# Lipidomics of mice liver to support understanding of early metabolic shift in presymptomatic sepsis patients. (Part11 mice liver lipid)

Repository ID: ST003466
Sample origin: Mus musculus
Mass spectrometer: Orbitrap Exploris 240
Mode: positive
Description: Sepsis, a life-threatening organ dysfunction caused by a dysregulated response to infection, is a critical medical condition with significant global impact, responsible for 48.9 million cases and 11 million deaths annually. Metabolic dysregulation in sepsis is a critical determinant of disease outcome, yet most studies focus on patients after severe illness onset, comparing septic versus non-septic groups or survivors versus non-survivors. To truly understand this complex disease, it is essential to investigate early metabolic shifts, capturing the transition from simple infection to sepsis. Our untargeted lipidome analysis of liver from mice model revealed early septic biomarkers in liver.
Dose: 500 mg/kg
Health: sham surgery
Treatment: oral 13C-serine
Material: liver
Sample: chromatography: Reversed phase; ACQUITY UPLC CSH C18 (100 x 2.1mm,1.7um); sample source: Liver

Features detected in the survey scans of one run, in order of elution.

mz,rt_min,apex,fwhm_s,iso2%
908.237,13.37,4.8e5,3,-
962.514,13.37,4.1e5,7,-
786.087,13.37,2.7e5,6,-
1242.420,13.37,2.1e5,6,-
1100.266,13.38,1.4e6,6,101
997.340,13.38,4.1e5,5,-
824.449,13.38,3.8e5,6,-
791.585,13.38,3.7e5,7,-
759.228,13.38,3.6e5,4,-
1242.167,13.38,3.4e5,5,-
864.639,13.38,3.3e5,7,-
785.249,13.38,3.2e5,4,-
1227.657,13.38,3.1e5,5,-
1049.156,13.38,3.0e5,4,-
985.531,13.38,2.7e5,7,-
838.616,13.38,2.4e5,7,-
748.621,13.39,8.4e5,5,-
1072.233,13.39,7.1e5,5,93
1138.251,13.39,5.5e5,7,-
1008.746,13.39,5.2e5,6,-
1088.250,13.39,4.8e5,4,-
822.639,13.39,4.0e5,4,-
833.614,13.39,3.7e5,7,-
1256.427,13.39,3.4e5,3,-
1031.764,13.39,3.4e5,4,-
804.488,13.39,2.8e5,14,-
734.409,13.39,2.7e5,5,-
1256.678,13.39,2.4e5,6,-
796.479,13.39,2.4e5,3,-
804.592,13.40,1.5e6,5,-
780.590,13.40,1.1e6,4,-
1191.317,13.40,7.1e5,5,65
1190.316,13.40,5.9e5,6,-
614.551,13.40,5.4e5,4,-
1020.558,13.40,4.5e5,4,-
1020.757,13.40,4.3e5,6,-
1086.248,13.40,4.3e5,5,-
853.302,13.40,4.2e5,4,-
1009.353,13.40,4.1e5,3,-
843.626,13.40,4.1e5,6,-
523.451,13.40,3.8e5,3,-
1051.156,13.40,3.8e5,5,-
800.672,13.40,3.6e5,4,-
1050.156,13.40,3.2e5,3,-
843.797,13.40,3.1e5,3,-
586.521,13.40,3.0e5,3,-
1270.938,13.40,2.8e5,5,-
1065.132,13.40,2.7e5,3,106
1020.156,13.40,2.3e5,8,-
1270.688,13.40,2.2e5,4,-
452.395,13.40,1.6e5,11,-
744.206,13.41,1.1e6,4,51
563.443,13.41,4.6e5,5,-
1009.157,13.41,3.8e5,8,-
872.647,13.41,2.7e5,8,-
996.940,13.41,2.7e5,7,-
826.570,13.41,2.5e5,3,-
1285.950,13.41,2.4e5,5,-
840.650,13.41,2.2e5,4,-
1155.105,13.41,2.2e5,3,-
1043.374,13.41,2.0e5,6,-
1241.667,13.41,2.0e5,3,-
924.270,13.43,8.4e5,3,76
1055.383,13.43,3.8e5,5,-
863.140,13.43,3.6e5,9,-
882.325,13.43,3.2e5,4,-
1043.974,13.43,3.0e5,7,-
1032.367,13.43,2.7e5,5,-
1043.575,13.43,2.4e5,4,-
1285.195,13.43,2.0e5,3,-
779.578,13.43,1.7e5,9,-
525.488,13.44,9.6e5,4,-
598.577,13.44,6.7e5,4,-
649.517,13.44,4.7e5,4,-
1043.774,13.44,3.7e5,6,-
1055.182,13.44,3.5e5,5,-
1055.584,13.44,3.4e5,5,-
665.494,13.44,3.2e5,3,-
892.161,13.44,3.2e5,9,-
644.561,13.44,3.0e5,3,-
1031.965,13.44,3.0e5,6,-
1300.209,13.44,2.7e5,4,-
1299.958,13.44,2.6e5,4,-
548.474,13.44,2.1e5,3,-
742.556,13.44,2.1e5,5,-
1067.393,13.44,2.0e5,5,-
758.712,13.44,1.9e5,5,-
1055.785,13.44,1.8e5,3,-
1067.193,13.45,3.5e5,5,-
866.665,13.45,3.3e5,5,-
1078.801,13.45,3.2e5,4,-
1066.992,13.45,2.5e5,5,-
767.146,13.45,1.9e5,3,-
863.479,13.45,1.7e5,3,-
1078.600,13.46,3.9e5,4,-
767.289,13.46,2.8e5,5,-
767.003,13.46,2.6e5,4,-
1078.399,13.46,2.5e5,4,-
1090.610,13.46,2.2e5,5,-
1079.001,13.46,2.1e5,5,-
786.601,13.46,2.0e5,8,-
1054.983,13.46,1.8e5,5,-
774.637,13.47,8.6e5,7,18
901.669,13.47,3.9e5,3,-
848.271,13.47,3.0e5,7,-
1066.792,13.47,3.0e5,7,-
1101.615,13.47,2.9e5,4,-
1066.591,13.47,2.4e5,4,-
1102.017,13.47,2.3e5,5,-
792.165,13.47,2.1e5,4,-
1078.198,13.47,2.0e5,3,-
767.432,13.47,1.9e5,5,-
902.006,13.47,1.8e5,6,-
901.503,13.47,1.7e5,5,-
1373.017,13.47,1.6e5,4,-
786.308,13.48,9.3e5,3,59
667.527,13.48,4.3e5,5,-
602.548,13.48,3.9e5,4,-
662.572,13.48,3.8e5,4,-
1090.408,13.48,3.4e5,5,-
580.567,13.48,3.3e5,3,-
921.185,13.48,3.1e5,3,-
911.347,13.48,2.8e5,4,-
1090.207,13.48,2.7e5,5,-
783.873,13.48,2.6e5,4,-
1343.493,13.48,2.2e5,5,-
1125.034,13.48,2.2e5,4,-
921.018,13.48,2.1e5,4,-
911.512,13.48,2.1e5,5,-
675.533,13.48,2.1e5,3,-
1372.513,13.48,2.0e5,3,-
882.155,13.48,2.0e5,3,-
683.500,13.48,1.9e5,5,-
891.831,13.48,1.9e5,5,-
1113.626,13.48,1.9e5,5,-
776.577,13.48,1.9e5,5,-
1387.522,13.48,1.8e5,3,-
1113.023,13.48,1.8e5,3,-
562.557,13.48,1.7e5,3,-
1113.827,13.48,1.6e5,3,-
1125.434,13.48,1.6e5,5,-
214.918,13.48,1.5e5,8,-
775.439,13.48,1.5e5,5,-
1026.283,13.49,1.1e6,4,105
990.186,13.49,1.0e6,4,52
1005.166,13.49,8.7e5,4,84
989.187,13.49,8.1e5,4,-
967.211,13.49,4.9e5,3,87
1113.223,13.49,3.2e5,3,-
784.016,13.49,3.0e5,5,-
950.207,13.49,3.0e5,4,-
1101.816,13.49,2.9e5,6,-
1136.642,13.49,2.7e5,3,-
1090.009,13.49,2.6e5,5,-
1136.440,13.49,2.6e5,4,-
1011.251,13.49,2.6e5,3,-
930.691,13.49,2.5e5,4,-
220.935,13.49,2.2e5,11,-
940.533,13.49,2.2e5,3,-
1124.833,13.49,2.2e5,5,-
970.212,13.49,2.1e5,3,-
1025.261,13.49,2.0e5,3,-
931.194,13.49,1.9e5,3,-
940.365,13.49,1.9e5,4,-
792.022,13.49,1.9e5,10,-
808.890,13.49,1.6e5,4,-
732.545,13.49,1.6e5,5,-
1165.284,13.49,1.5e5,9,-
850.668,13.50,3.8e5,5,-
1148.250,13.50,3.5e5,4,-
800.456,13.50,3.0e5,3,-
1125.234,13.50,2.6e5,4,-
808.749,13.50,2.4e5,6,-
1119.222,13.50,2.1e5,3,-
1177.293,13.50,1.9e5,9,-
1358.252,13.50,1.5e5,5,-
686.202,13.50,1.5e5,8,-
553.459,13.50,1.4e5,3,-
1118.222,13.50,1.4e5,5,-
569.433,13.51,1.0e6,6,11
475.415,13.51,3.0e5,6,-
959.714,13.51,2.6e5,3,-
825.187,13.51,2.0e5,3,-
685.204,13.51,1.9e5,9,-
950.374,13.51,1.8e5,4,-
965.784,13.51,1.7e5,10,-
950.542,13.51,1.7e5,4,-
540.447,13.51,1.6e5,8,-
531.477,13.51,1.5e5,5,-
687.444,13.51,1.4e5,8,-
824.653,13.53,1.3e6,5,-
547.470,13.53,1.3e6,4,-
542.514,13.53,1.2e6,4,-
570.546,13.53,8.6e5,4,-
584.562,13.53,6.0e5,3,-
576.535,13.53,6.0e5,7,-
1206.791,13.53,4.5e5,6,-
590.550,13.53,4.5e5,6,-
1250.283,13.53,2.7e5,12,-
807.610,13.53,2.0e5,5,-
842.058,13.53,2.0e5,4,-
1160.261,13.53,1.8e5,3,-
1148.449,13.53,1.7e5,3,-
600.468,13.53,1.6e5,8,-
979.060,13.53,1.5e5,3,-
598.577,13.54,1.0e6,4,-
952.300,13.54,8.3e5,4,81
981.333,13.54,5.9e5,3,-
980.332,13.54,5.5e5,3,-
817.190,13.54,3.5e5,3,73
945.200,13.54,3.2e5,3,-
686.572,13.54,2.8e5,3,-
242.121,13.54,2.2e5,12,-
707.498,13.54,2.2e5,7,-
863.288,13.54,2.2e5,3,-
929.218,13.54,2.2e5,3,-
1189.766,13.54,1.9e5,3,-
999.295,13.54,1.7e5,3,-
1147.848,13.54,1.7e5,4,-
614.551,13.55,1.5e6,4,10
523.451,13.55,1.2e6,4,-
541.462,13.55,6.7e5,4,-
600.536,13.55,6.3e5,4,-
579.417,13.55,4.5e5,5,-
267.211,13.55,3.1e5,4,-
691.528,13.55,2.5e5,4,-
936.752,13.55,1.9e5,10,-
969.888,13.55,1.6e5,5,-
274.274,13.55,1.5e5,8,-
586.520,13.56,6.8e5,4,-
730.574,13.56,5.2e5,5,-
546.443,13.56,3.2e5,3,-
910.276,13.56,3.0e5,3,-
1018.259,13.56,2.6e5,2,-
1183.476,13.56,2.1e5,3,-
794.642,13.56,2.0e5,4,-
836.621,13.56,2.0e5,4,-
528.411,13.56,1.8e5,10,-
484.384,13.56,1.8e5,11,-
753.063,13.56,1.7e5,8,-
533.280,13.56,1.6e5,7,-
573.485,13.57,1.3e6,3,-
624.593,13.57,1.1e6,3,-
1026.283,13.57,9.8e5,3,-
994.347,13.57,9.4e5,3,87
596.561,13.57,8.2e5,4,-
989.245,13.57,7.4e5,4,-
1008.352,13.57,7.1e5,3,59
1007.343,13.57,6.4e5,3,-
610.578,13.57,5.7e5,3,-
1059.257,13.57,3.4e5,3,-
1058.255,13.57,2.9e5,4,-
350.892,13.57,2.8e5,12,-
909.278,13.57,2.6e5,3,-
610.184,13.57,2.3e5,11,-
716.437,13.57,1.8e5,9,-
1022.380,13.58,1.4e6,3,89
1038.319,13.58,7.2e5,2,-
806.606,13.58,5.6e5,7,-
589.459,13.58,4.3e5,5,-
440.358,13.58,2.3e5,11,-
780.589,13.59,1.3e6,4,-
897.636,13.59,6.2e5,5,-
359.029,13.60,1.1e6,3,-
904.658,13.60,9.9e5,3,-
798.592,13.60,7.2e5,5,-
826.668,13.60,6.7e5,5,-
1138.252,13.60,6.5e5,9,-
426.319,13.60,6.4e5,5,-
827.671,13.60,5.7e5,6,-
662.572,13.60,5.4e5,2,-
338.341,13.60,5.3e5,9,-
893.623,13.60,5.1e5,5,-
667.528,13.60,4.7e5,3,-
753.562,13.60,3.3e5,8,-
903.654,13.61,1.1e6,4,-
1167.256,13.61,1.0e6,4,-
1112.292,13.61,9.4e5,4,-
1194.224,13.61,6.9e5,4,83
894.627,13.61,6.6e5,4,-
355.070,13.61,6.1e5,5,-
299.062,13.61,6.1e5,5,-
227.450,13.61,6.0e5,4,-
268.978,13.61,5.7e5,4,-
978.761,13.61,4.3e5,5,-
1162.280,13.61,4.2e5,9,-
496.421,13.61,4.1e5,5,-
558.422,13.61,3.3e5,5,-
668.618,13.61,3.2e5,14,-
790.632,13.62,1.3e6,3,-
1173.338,13.62,1.2e6,3,-
1197.219,13.62,7.5e5,5,-
285.009,13.62,3.9e5,4,-
610.625,13.62,3.4e5,26,-
693.566,13.63,8.6e5,3,-
1252.283,13.63,3.4e5,23,-
815.285,13.64,1.3e6,3,37
1163.282,13.64,4.6e5,4,-
982.332,13.64,3.1e5,3,-
1190.313,13.66,1.1e6,3,-
614.572,13.66,7.1e5,3,-
628.588,13.66,5.9e5,3,-
952.300,13.66,4.7e5,3,95
1250.284,13.66,2.9e5,5,-
573.486,13.66,2.2e5,3,-
1253.942,13.66,2.2e5,3,-
1118.225,13.66,2.1e5,5,-
965.712,13.66,1.7e5,10,-
642.602,13.66,1.6e5,3,-
447.346,13.66,1.6e5,16,-
659.484,13.67,4.6e5,4,-
629.551,13.67,3.0e5,4,-
964.780,13.67,2.9e5,16,-
313.274,13.67,2.6e5,3,-
653.467,13.67,2.5e5,3,-
1072.306,13.67,2.4e5,11,-
556.442,13.67,2.0e5,16,-
992.740,13.67,1.8e5,8,-
892.542,13.67,1.7e5,16,-
350.254,13.67,1.6e5,15,-
684.240,13.68,7.8e5,4,56
651.532,13.68,5.6e5,4,-
646.577,13.68,4.6e5,4,-
1132.274,13.68,3.1e5,3,-
742.281,13.69,8.2e5,4,51
594.546,13.69,4.4e5,4,-
1442.257,13.69,2.9e5,5,-
599.501,13.69,2.6e5,3,-
622.577,13.69,2.5e5,4,-
650.609,13.69,2.4e5,3,-
804.590,13.69,1.6e5,3,-
1386.193,13.70,4.4e5,5,-
782.608,13.70,4.2e5,3,-
1390.190,13.70,3.3e5,6,30
756.591,13.70,1.8e5,3,-
612.556,13.71,1.4e6,4,-
633.486,13.71,1.0e6,4,13
640.585,13.71,3.1e5,8,-
654.604,13.71,2.6e5,3,-
577.518,13.71,2.4e5,5,-
613.462,13.72,5.6e5,5,-
704.619,13.72,5.2e5,4,-
672.534,13.72,1.5e5,4,-
690.603,13.73,8.0e5,4,-
523.451,13.73,6.5e5,6,-
674.608,13.73,5.4e5,6,-
686.551,13.73,4.0e5,5,-
950.323,13.73,3.1e5,3,-
639.476,13.73,2.9e5,6,-
892.680,13.73,2.5e5,4,-
267.211,13.73,2.2e5,7,-
964.710,13.73,2.1e5,11,-
660.593,13.73,1.8e5,7,-
371.101,13.73,1.6e5,16,-
658.513,13.73,1.5e5,15,-
623.501,13.74,1.1e6,7,12
1352.205,13.74,7.0e5,3,-
1296.144,13.74,5.3e5,4,-
1325.176,13.74,2.7e5,3,-
964.328,13.74,1.6e5,3,-
693.564,13.75,1.2e6,5,13
541.462,13.75,3.4e5,6,-
866.664,13.75,3.0e5,5,-
909.277,13.75,2.1e5,7,48
350.892,13.75,2.0e5,15,-
774.564,13.75,1.5e5,5,-
952.301,13.77,1.1e6,4,75
980.332,13.77,9.7e5,4,79
659.501,13.77,9.2e5,5,20
967.318,13.77,5.5e5,5,-
688.611,13.77,4.7e5,4,-
945.199,13.77,3.6e5,4,102
929.218,13.77,3.5e5,3,83
666.604,13.77,3.3e5,5,-
680.619,13.77,2.0e5,7,-
1447.160,13.77,1.8e5,7,98
653.571,13.77,1.8e5,3,-
908.274,13.77,1.5e5,7,-
1195.310,13.77,1.4e5,3,-
746.326,13.78,1.1e6,3,15
1241.175,13.78,6.9e5,4,23
730.352,13.78,3.9e5,3,-
889.233,13.78,3.1e5,5,-
890.234,13.78,3.0e5,3,69
601.517,13.78,2.4e5,5,-
616.463,13.78,1.7e5,14,-
600.468,13.78,1.6e5,15,-
611.185,13.78,1.5e5,15,-
649.516,13.79,1.9e5,4,-
848.719,13.79,1.9e5,3,-
1059.256,13.80,4.3e5,5,63
1058.256,13.80,4.0e5,6,-
936.749,13.80,1.9e5,15,-
796.581,13.80,1.7e5,12,-
693.687,13.81,7.7e5,4,-
758.606,13.81,2.5e5,4,-
627.532,13.81,1.9e5,3,-
679.672,13.81,1.6e5,3,-
602.587,13.82,8.0e5,3,11
576.572,13.82,7.8e5,4,12
